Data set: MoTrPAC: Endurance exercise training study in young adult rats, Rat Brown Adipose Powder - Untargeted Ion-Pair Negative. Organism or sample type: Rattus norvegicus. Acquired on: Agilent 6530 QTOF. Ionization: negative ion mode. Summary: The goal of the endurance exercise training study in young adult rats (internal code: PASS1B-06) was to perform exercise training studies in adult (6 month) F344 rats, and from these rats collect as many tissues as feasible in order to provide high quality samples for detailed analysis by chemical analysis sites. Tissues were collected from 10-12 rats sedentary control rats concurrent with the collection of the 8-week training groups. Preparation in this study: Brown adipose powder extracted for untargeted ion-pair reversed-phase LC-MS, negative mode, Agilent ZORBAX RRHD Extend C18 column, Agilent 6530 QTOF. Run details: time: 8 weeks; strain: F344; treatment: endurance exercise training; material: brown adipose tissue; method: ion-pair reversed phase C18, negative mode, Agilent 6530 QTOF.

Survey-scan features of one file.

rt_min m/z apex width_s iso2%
5.72 584.102 2.8e3 5 -
5.72 675.034 2.7e3 5 -
5.72 864.097 2.5e3 4 -
5.74 589.106 1.0e4 5 41
5.74 475.010 9.4e3 6 10
5.74 399.028 9.3e3 7 -
5.74 521.046 7.6e3 6 -
5.74 124.008 7.1e3 8 -
5.74 349.014 6.5e3 6 -
5.74 99.926 5.0e3 42 -
5.74 575.020 5.0e3 7 -
5.74 744.086 4.0e3 4 -
5.74 481.030 3.7e3 5 -
5.74 437.048 3.5e3 6 -
5.74 671.108 3.3e3 5 -
5.74 738.202 2.4e3 5 -
5.74 509.967 2.3e3 9 -
5.74 348.092 2.3e3 5 -
5.74 639.021 2.2e3 6 -
5.74 651.005 2.2e3 5 -
5.75 384.026 8.6e3 7 19
5.75 130.945 8.0e3 54 -
5.75 100.934 4.8e3 19 -
5.75 471.106 4.3e3 7 -
5.75 434.991 4.2e3 8 -
5.75 597.031 4.1e3 6 -
5.75 557.013 3.4e3 6 -
5.75 554.984 3.1e3 8 -
5.75 359.013 2.8e3 6 -
5.75 538.019 2.6e3 9 -
5.75 762.059 2.5e3 4 -
5.77 531.127 2.8e3 5 -
5.77 357.986 2.4e3 7 -
5.77 504.934 2.2e3 14 -
5.79 251.975 3.9e3 11 -
5.79 343.091 2.2e3 4 -
5.80 455.994 2.9e3 7 -
5.80 316.979 2.3e3 8 -
5.80 447.923 2.3e3 9 -
5.82 263.994 3.4e3 14 -
5.82 363.921 2.4e3 7 -
5.82 373.990 2.3e3 15 -
5.84 365.920 4.8e3 8 -
5.84 367.916 2.5e3 8 -
5.85 158.940 9.2e3 11 -
5.85 236.972 3.2e3 9 -
5.85 103.921 3.1e3 7 -
5.87 234.977 6.2e3 10 -
5.87 228.946 2.5e3 8 -
5.89 119.036 4.4e3 4 -
5.89 500.126 3.7e3 5 -
5.89 529.111 2.6e3 4 -
5.90 554.151 1.2e4 4 -
5.90 102.977 9.6e3 6 -
5.90 513.077 6.9e3 4 -
5.90 327.048 6.9e3 3 -
5.90 437.072 6.7e3 4 -
5.90 489.984 3.8e3 4 -
5.90 455.082 3.7e3 5 -
5.92 185.014 4.7e3 5 -
5.92 591.179 4.4e3 4 -
5.92 429.059 2.8e3 3 -
5.92 171.007 2.2e3 4 -
5.94 465.969 9.7e3 4 -
5.94 209.031 9.2e3 8 -
5.94 343.019 8.8e3 4 -
5.94 447.959 6.3e3 4 -
5.94 196.895 3.7e3 4 -
5.94 163.025 3.6e3 6 -
5.94 401.057 3.3e3 8 -
5.94 560.955 3.2e3 3 -
5.94 378.108 2.9e3 4 -
5.94 689.155 2.5e3 4 -
5.95 888.630 1.2e4 4 -
5.95 316.035 1.1e4 6 -
5.95 147.031 9.8e3 10 -
5.95 680.044 8.2e3 4 -
5.95 790.652 7.9e3 4 -
5.95 87.010 7.6e3 5 -
5.95 129.020 7.5e3 9 -
5.95 406.076 4.3e3 4 -
5.95 396.000 4.1e3 6 -
5.95 637.769 3.9e3 3 -
5.95 986.606 3.3e3 4 -
5.95 314.019 2.7e3 5 -
5.95 722.987 2.4e3 4 -
5.97 586.854 9.3e3 4 -
5.97 737.740 6.0e3 4 -
5.97 242.034 5.3e3 4 -
5.97 285.022 4.9e3 5 -
5.97 684.829 4.2e3 4 -
5.97 642.772 4.1e3 5 -
5.97 101.025 3.9e3 4 -
5.97 196.951 3.0e3 6 -
5.97 276.861 2.6e3 4 -
5.97 641.770 2.2e3 4 -
5.99 446.820 7.8e3 6 -
5.99 618.161 6.9e3 5 -
5.99 510.859 5.8e3 6 -
5.99 716.138 5.8e3 6 -
5.99 544.798 4.9e3 6 -
5.99 590.094 3.4e3 5 -
5.99 546.794 2.2e3 6 -
5.99 608.838 2.2e3 5 -
6.00 216.929 1.2e4 9 -
6.00 448.816 3.1e3 6 -
6.00 330.872 2.7e3 13 -
6.00 836.095 2.5e3 5 -
6.00 322.826 2.5e3 4 -
6.00 346.296 2.4e3 4 -
6.02 842.736 7.1e3 6 -
6.02 198.918 5.3e3 9 -
6.02 388.065 4.5e3 7 -
6.02 728.794 4.2e3 5 -
6.02 762.733 4.1e3 6 -
6.02 611.145 3.7e3 17 -
6.02 956.678 2.8e3 6 -
6.02 980.664 2.4e3 6 -
6.02 664.756 2.3e3 9 -
6.02 860.709 2.2e3 7 -
6.03 646.784 8.5e3 7 -
6.03 428.849 7.6e3 12 -
6.03 434.864 6.7e3 9 -
6.03 99.926 3.9e3 17 -
6.03 750.777 3.7e3 9 -
6.03 848.753 2.8e3 5 -
6.03 290.088 2.5e3 5 -
6.05 456.011 9.9e3 16 65
6.05 132.901 9.5e3 16 -
6.05 137.892 6.6e3 15 -
6.05 548.808 4.1e3 9 -
6.05 864.718 3.8e3 8 -
6.05 962.697 2.7e3 6 -
6.05 766.744 2.2e3 9 -
6.07 70.947 8.9e3 16 -
6.07 652.799 3.9e3 10 -
6.07 155.866 2.5e3 15 -
6.08 336.888 3.5e3 11 -
6.10 401.946 6.5e3 13 -
6.12 554.825 2.3e3 10 -
6.13 399.949 9.7e3 13 -
6.13 450.831 2.3e3 9 -
6.17 72.943 6.6e3 16 -
6.18 153.869 4.7e3 12 -
6.18 400.950 3.3e3 14 -
6.18 356.099 2.8e3 5 -
6.20 436.944 3.1e3 8 -
6.20 574.934 2.7e3 4 -
6.20 438.941 2.7e3 8 -
6.20 270.797 2.5e3 12 -
6.20 694.895 2.4e3 3 -
6.22 476.958 6.9e3 4 -
6.22 856.947 3.1e3 7 -
6.22 850.930 2.7e3 4 -
6.22 498.940 2.5e3 4 -
6.23 378.981 7.6e3 10 -
6.23 758.969 5.3e3 8 -
6.23 736.987 5.2e3 8 -
6.23 1012.980 3.8e3 10 -
6.23 640.015 3.3e3 8 -
6.23 752.954 3.2e3 9 -
6.23 1018.999 2.6e3 8 -
6.25 899.040 6.4e3 7 -
6.27 1039.109 1.2e4 4 9
6.27 78.960 6.8e3 7 -
6.27 525.072 4.0e3 6 -
6.27 592.976 3.8e3 6 -
6.27 1191.106 2.2e3 4 -
6.28 817.031 1.1e4 6 16
6.28 1077.061 7.8e3 6 17
6.28 915.006 7.2e3 7 16
6.28 199.001 5.2e3 7 -
6.28 1175.034 5.2e3 7 -
6.28 1181.052 5.1e3 7 18
6.28 1197.016 3.9e3 7 -
6.28 557.002 3.4e3 6 -
6.28 1099.041 3.1e3 6 -
6.28 318.980 2.2e3 5 -
6.28 1095.030 2.2e3 8 -
6.30 921.023 1.1e4 7 8
6.30 823.046 1.0e4 6 10
6.30 316.981 5.8e3 7 -
6.30 654.977 5.6e3 9 -
6.30 660.992 4.3e3 9 -
6.30 341.026 4.2e3 5 -
6.30 281.005 3.9e3 4 -
6.30 217.003 3.6e3 6 -
6.30 598.993 3.5e3 7 -
6.30 936.987 3.4e3 7 -
6.30 943.004 2.8e3 7 -
6.30 1034.965 2.7e3 9 -
6.30 1040.981 2.6e3 8 -
6.30 59.015 2.5e3 4 -
6.30 160.962 2.5e3 4 -
6.30 1105.058 2.3e3 6 -
6.33 647.030 2.4e3 10 -
6.38 477.033 3.4e3 12 -
6.40 982.996 8.7e3 4 -
6.40 1017.972 4.3e3 4 -
6.43 406.318 2.9e3 10 -
6.45 201.038 1.2e4 8 -
6.45 419.048 8.2e3 6 -
6.45 128.036 6.6e3 7 -
6.45 313.052 5.5e3 6 -
6.45 483.049 5.1e3 4 -
6.45 240.050 3.0e3 6 -
6.47 234.976 8.5e3 17 -
6.47 277.024 6.3e3 8 -
6.47 389.037 5.2e3 6 -
6.47 314.981 4.7e3 7 -
6.47 346.991 3.6e3 9 -
6.47 325.008 2.9e3 5 -
6.47 346.047 2.2e3 5 -
6.48 359.027 5.2e3 7 -
6.48 236.971 4.3e3 20 -
6.48 171.027 4.2e3 9 -
6.48 426.994 3.2e3 6 -
6.48 441.031 3.0e3 6 -
6.48 318.974 2.3e3 5 -
6.48 320.997 2.3e3 6 -
6.48 428.994 2.2e3 11 -
6.50 287.052 1.1e4 5 -
6.50 111.020 9.7e3 5 -
6.50 247.014 8.1e3 8 -
6.50 329.017 6.2e3 8 -
6.50 386.977 3.9e3 6 -
6.50 336.963 2.4e3 9 -
6.50 453.006 2.4e3 7 -
6.50 448.975 2.3e3 7 -
6.50 434.942 2.3e3 7 -
6.52 328.938 3.7e3 8 -
6.52 286.969 3.2e3 7 -
6.52 340.994 3.0e3 6 -
6.52 411.020 2.9e3 12 -
6.52 392.965 2.6e3 13 -
6.52 312.969 2.3e3 12 -
6.52 349.054 2.2e3 5 -
6.53 229.012 9.9e3 6 -
6.53 59.015 6.5e3 16 -
6.53 204.965 4.4e3 8 -
6.53 306.952 3.8e3 7 -
6.53 326.990 3.3e3 5 -
6.53 348.973 3.0e3 7 -
6.55 276.941 4.8e3 12 -
6.55 408.991 4.8e3 8 -
6.55 398.981 3.9e3 13 -
6.55 311.015 3.2e3 6 -
6.55 160.962 2.6e3 11 -
6.55 506.962 2.4e3 11 -
6.55 242.966 2.3e3 13 -
6.55 474.969 2.3e3 12 -
6.55 499.012 2.2e3 13 -
6.57 388.957 4.0e3 9 -
6.57 511.024 3.9e3 9 -
6.57 318.977 3.5e3 10 -
6.57 490.994 3.5e3 9 -
6.57 266.959 3.2e3 7 -
6.57 520.997 2.8e3 12 -
6.57 469.006 2.7e3 12 -
6.57 393.017 2.5e3 10 -
6.57 484.977 2.3e3 14 -
6.57 374.960 2.3e3 8 -
6.58 281.005 1.0e4 8 -
6.58 571.044 9.4e3 6 -
6.58 831.073 5.8e3 5 -
6.58 190.973 4.5e3 8 -
6.58 555.083 4.5e3 6 -
6.58 579.073 4.4e3 6 -
6.58 363.012 4.2e3 12 -
6.58 669.019 3.3e3 8 -
6.58 236.948 3.2e3 11 -
6.58 401.043 3.2e3 7 -
6.58 436.943 2.9e3 11 -
6.58 771.051 2.8e3 6 -
6.58 1113.080 2.8e3 5 -
6.58 853.055 2.8e3 8 -
6.58 690.999 2.7e3 7 -
6.58 611.145 2.6e3 18 -
6.58 394.953 2.5e3 8 -
6.58 951.031 2.5e3 7 -
6.60 639.011 1.0e4 7 -
6.60 547.054 9.2e3 7 -
6.60 921.023 7.4e3 7 -
6.60 807.082 6.7e3 6 -
6.60 1083.074 6.3e3 6 -
6.60 943.004 6.0e3 6 -
6.60 563.017 5.7e3 8 -
6.60 758.971 5.4e3 7 -
6.60 438.995 5.1e3 12 -
6.60 557.002 4.5e3 6 -
6.60 829.064 4.5e3 5 -
6.60 319.042 4.5e3 9 -
6.60 1061.091 4.3e3 6 -
6.60 817.028 3.4e3 6 -
6.60 667.010 3.3e3 6 -
6.60 1040.981 3.0e3 9 -
6.60 262.996 2.6e3 8 -
6.60 412.953 2.6e3 6 -
6.60 194.940 2.6e3 9 -
6.60 1089.085 2.6e3 4 -
6.60 404.973 2.5e3 7 -
6.60 1105.056 2.4e3 6 -
6.60 915.003 2.4e3 5 -
6.60 839.012 2.2e3 7 -
6.60 752.955 2.2e3 6 -
6.60 1018.989 2.2e3 9 -
6.62 660.992 9.9e3 7 -
6.62 283.068 8.6e3 6 -
6.62 200.955 5.8e3 9 -
6.62 501.060 5.1e3 5 -
6.62 476.958 5.1e3 13 -
6.62 780.953 4.0e3 8 -
6.62 364.968 4.0e3 7 -
6.62 381.038 3.8e3 8 -
6.62 645.026 3.4e3 6 -
6.62 881.041 3.2e3 8 -
6.62 654.976 3.2e3 8 -
6.62 887.058 2.9e3 8 -
6.62 927.037 2.9e3 6 -
6.62 774.936 2.8e3 8 -
6.62 138.980 2.7e3 9 -
6.62 936.988 2.7e3 6 -
6.62 298.023 2.7e3 9 -
6.62 544.100 2.7e3 4 -
6.62 100.934 2.6e3 11 -
6.62 761.087 2.5e3 5 -
6.62 958.973 2.5e3 9 -
6.62 385.001 2.4e3 5 -
6.62 899.026 2.3e3 5 -
6.62 949.020 2.3e3 5 -
6.62 578.986 2.2e3 9 -
6.63 316.980 6.8e3 14 -
6.63 429.154 6.1e3 4 49
6.63 407.173 4.3e3 5 -
6.63 498.939 3.9e3 10 -
6.63 363.067 3.3e3 6 -
6.63 445.010 3.3e3 9 -
6.63 767.106 3.2e3 5 -
6.63 374.989 3.2e3 12 -
6.63 367.089 3.0e3 5 -
6.63 505.140 3.0e3 4 -
6.63 583.061 2.9e3 6 -
6.63 116.051 2.7e3 5 -
6.63 400.970 2.7e3 13 -
6.63 878.932 2.6e3 8 -
6.63 515.105 2.6e3 5 -
6.63 225.065 2.5e3 4 -
6.63 460.977 2.5e3 6 -
6.63 421.011 2.3e3 5 -
6.63 99.926 2.3e3 8 -
6.63 473.083 2.3e3 5 -
6.63 537.036 2.2e3 4 -
6.65 361.072 1.2e4 7 -
6.65 321.075 8.9e3 6 -
6.65 531.070 8.0e3 4 -
6.65 299.007 7.0e3 14 -
6.65 271.038 7.0e3 4 -
6.65 130.944 6.7e3 13 -
6.65 323.041 6.3e3 5 -
6.65 345.119 5.6e3 6 -
6.65 379.043 4.9e3 6 -
6.65 315.097 3.6e3 5 -
6.65 123.046 3.6e3 4 -
6.65 196.896 3.3e3 9 -
6.65 399.027 3.2e3 8 -
6.65 171.078 3.2e3 4 -
6.65 417.016 3.1e3 14 -
6.65 375.130 3.1e3 5 -
6.67 341.025 1.1e4 15 -
6.67 141.017 8.8e3 6 -
6.67 132.924 4.3e3 7 -
6.67 423.018 3.5e3 7 -
6.67 346.297 3.4e3 16 -
6.67 349.048 3.3e3 9 -
6.67 282.958 3.1e3 12 -
6.68 300.040 9.2e3 8 -
6.68 385.049 3.0e3 5 -
6.68 115.921 2.3e3 15 -
6.70 350.978 1.1e4 4 -
6.70 421.070 1.1e4 4 -
6.70 713.049 9.5e3 6 -
6.70 297.036 6.6e3 3 -
6.70 550.995 6.4e3 4 -
6.70 484.960 5.6e3 4 -
6.70 647.014 5.4e3 5 -
6.70 290.965 5.4e3 6 -
6.70 907.044 5.3e3 6 -
6.70 397.079 4.4e3 4 -
6.70 335.014 4.1e3 4 -
6.70 403.040 3.8e3 5 -
6.70 437.056 3.6e3 6 -
6.70 461.047 3.3e3 14 -
6.70 401.028 3.2e3 10 -
6.70 529.003 2.9e3 4 -
6.70 841.008 2.9e3 8 -
6.70 672.942 2.5e3 9 -
6.70 1101.032 2.4e3 4 -
6.70 560.950 2.4e3 7 -
6.72 253.010 1.2e4 11 -
6.72 819.028 1.1e4 5 -
